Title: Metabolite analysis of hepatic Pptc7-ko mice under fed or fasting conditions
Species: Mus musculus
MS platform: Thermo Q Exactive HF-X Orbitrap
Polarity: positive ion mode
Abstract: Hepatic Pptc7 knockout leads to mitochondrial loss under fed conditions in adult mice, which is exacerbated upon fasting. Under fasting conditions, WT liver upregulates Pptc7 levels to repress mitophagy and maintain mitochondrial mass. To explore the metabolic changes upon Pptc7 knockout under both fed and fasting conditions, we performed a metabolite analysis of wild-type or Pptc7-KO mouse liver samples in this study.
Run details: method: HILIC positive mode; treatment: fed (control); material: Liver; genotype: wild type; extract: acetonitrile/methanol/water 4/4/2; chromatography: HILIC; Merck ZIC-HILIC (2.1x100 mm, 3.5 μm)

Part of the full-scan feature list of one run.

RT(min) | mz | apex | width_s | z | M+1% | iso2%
16.19 | 204.1535 | 2.5e5 | 13 | - | - | -
16.23 | 189.1346 | 9.5e5 | 15 | 1 | 7 | -
16.33 | 188.1393 | 3.8e5 | 13 | 1 | 9 | -
16.49 | 309.1654 | 2.7e5 | 14 | 1 | 12 | -
16.76 | 175.1189 | 5.6e5 | 10 | 1 | 7 | -
17.11 | 191.1389 | 2.0e6 | 10 | 1 | 9 | -
17.28 | 99.0921 | 4.6e5 | 4 | - | - | -
17.32 | 84.0814 | 1.9e6 | 9 | 1 | 6 | -
17.32 | 104.1074 | 4.3e5 | 7 | - | - | -
17.33 | 115.0869 | 2.1e6 | 11 | - | - | -
17.33 | 70.0658 | 7.6e5 | 10 | 1 | 5 | -
17.33 | 134.1005 | 7.1e5 | 9 | 1 | 7 | -
17.33 | 102.0918 | 6.4e5 | 11 | - | - | -
17.33 | 99.0921 | 5.9e5 | 5 | 1 | 6 | -
17.33 | 129.1023 | 4.0e5 | 16 | 1 | 7 | -
17.36 | 118.1229 | 2.7e5 | 233 | - | - | -
17.76 | 102.0554 | 6.8e5 | 23 | - | - | -
17.81 | 164.0739 | 1.5e6 | 19 | 1 | 7 | 5
18.08 | 130.0863 | 4.9e5 | 15 | 1 | 7 | -
18.64 | 165.0509 | 1.3e6 | 377 | - | - | -
18.68 | 247.1783 | 2.7e5 | 11 | - | - | -
18.71 | 123.5944 | 4.0e5 | 11 | - | - | -
18.92 | 120.0114 | 2.4e5 | 454 | - | - | -
19.35 | 357.2494 | 5.3e5 | 25 | 1 | 18 | -
19.35 | 179.1283 | 4.2e5 | 25 | 2 | 19 | -
19.40 | 144.1019 | 7.4e5 | 24 | 1 | 9 | -
19.41 | 161.1284 | 1.7e6 | 12 | 1 | 8 | -
19.42 | 72.0815 | 3.1e5 | 508 | 1 | 6 | -
19.66 | 216.0353 | 4.0e5 | 310 | - | - | -
19.78 | 123.9409 | 2.9e5 | 190 | - | - | -
20.04 | 175.1440 | 4.1e5 | 23 | - | - | -
20.17 | 120.0478 | 2.0e6 | 435 | - | - | -
20.27 | 202.9692 | 6.7e5 | 112 | - | - | -
20.44 | 140.0549 | 2.7e5 | 383 | - | - | -
20.45 | 139.0577 | 3.8e5 | 280 | - | - | -
20.68 | 118.0865 | 1.6e6 | 206 | - | - | -
20.68 | 104.1074 | 1.4e6 | 62 | 1 | 6 | -
20.68 | 140.0681 | 1.3e6 | 36 | 1 | 5 | -
20.68 | 136.0483 | 8.9e5 | 27 | 1 | 4 | -
20.68 | 156.0421 | 4.2e5 | 36 | - | - | -
20.68 | 152.0221 | 2.5e5 | 18 | - | - | -
20.69 | 352.9089 | 7.4e5 | 63 | 1 | 23 | -
20.69 | 284.9722 | 4.8e5 | 111 | - | - | -
20.71 | 351.0013 | 2.9e5 | 152 | 1 | 9 | -
20.75 | 430.8863 | 6.3e5 | 166 | - | - | -
20.75 | 508.8639 | 3.3e5 | 61 | - | - | -
20.75 | 196.9544 | 2.6e5 | 44 | - | - | -
20.80 | 274.9316 | 7.2e5 | 62 | - | - | -
20.83 | 301.1409 | 6.5e5 | 156 | 1 | 19 | -
20.83 | 310.2350 | 4.0e5 | 314 | - | - | -
20.83 | 268.1039 | 3.4e5 | 15 | 1 | 9 | -
20.83 | 279.1589 | 2.6e5 | 93 | 1 | 21 | -
20.86 | 90.0919 | 5.7e5 | 520 | - | - | -
20.92 | 74.0971 | 1.5e6 | 528 | - | - | -
21.04 | 96.0449 | 4.0e5 | 415 | - | - | -
21.06 | 212.0197 | 2.9e5 | 378 | - | - | -
21.06 | 413.2659 | 2.8e5 | 15 | 1 | 32 | -
21.09 | 69.0454 | 3.4e5 | 530 | - | - | -
21.11 | 100.0874 | 3.2e5 | 36 | - | - | -
21.11 | 298.1871 | 2.5e5 | 33 | - | - | -
21.14 | 130.1591 | 3.6e5 | 225 | - | - | -
21.17 | 318.3001 | 2.4e5 | 23 | - | - | -
21.18 | 288.2894 | 1.5e6 | 13 | 1 | 17 | -
21.18 | 316.3207 | 4.8e5 | 11 | 1 | 18 | -
21.18 | 302.3051 | 4.5e5 | 15 | 1 | 21 | -
21.18 | 130.1591 | 4.4e5 | 5 | - | - | -
21.18 | 100.0874 | 3.5e5 | 34 | - | - | -
21.19 | 173.0784 | 4.3e5 | 432 | 1 | 8 | -
21.19 | 128.9536 | 3.7e5 | 32 | - | - | -
21.22 | 274.2738 | 1.2e6 | 18 | 1 | 17 | -
21.22 | 258.2790 | 3.5e5 | 15 | 1 | 16 | -
21.23 | 680.4799 | 3.3e6 | 16 | 1 | 50 | -
21.23 | 332.3308 | 1.7e6 | 13 | 1 | 26 | -
21.23 | 721.5066 | 1.6e6 | 17 | 1 | 47 | 13
21.23 | 701.4092 | 1.0e6 | 17 | 1 | 48 | 18
21.23 | 256.2997 | 6.1e5 | 11 | - | - | -
21.23 | 750.5218 | 6.0e5 | 16 | 1 | 53 | 16
21.23 | 313.2846 | 3.2e5 | 16 | 1 | 19 | -
21.24 | 230.2478 | 7.7e5 | 20 | 1 | 16 | -
21.24 | 244.2634 | 5.2e5 | 17 | 1 | 16 | -
21.24 | 727.4653 | 4.4e5 | 16 | - | - | -
21.28 | 74.0607 | 3.6e5 | 7 | - | - | -
21.28 | 111.0920 | 3.3e5 | 34 | - | - | -
21.28 | 118.1229 | 2.5e5 | 108 | - | - | -
21.32 | 726.4618 | 8.9e5 | 15 | - | - | -
21.32 | 682.4865 | 3.6e5 | 16 | - | - | -
21.37 | 512.5038 | 3.9e5 | 18 | 1 | 32 | 7
21.39 | 120.0810 | 3.9e5 | 85 | - | - | -
21.66 | 130.1591 | 6.3e5 | 44 | 1 | 10 | -
21.70 | 138.0581 | 9.9e5 | 11 | - | - | -
21.87 | 79.9903 | 3.4e5 | 22 | - | - | -
21.90 | 136.0482 | 7.1e5 | 13 | - | - | -
21.92 | 120.9665 | 6.8e5 | 12 | - | - | -
21.95 | 366.9753 | 3.1e5 | 19 | - | - | -
21.96 | 118.0865 | 6.8e5 | 10 | - | - | -
21.96 | 140.0682 | 5.8e5 | 18 | - | - | -
21.97 | 268.9983 | 2.6e6 | 19 | 1 | 8 | -
21.97 | 332.3309 | 1.6e6 | 16 | 1 | 22 | 3
21.97 | 708.5115 | 1.5e6 | 32 | - | - | -
21.97 | 284.9722 | 1.2e6 | 20 | 1 | 8 | -
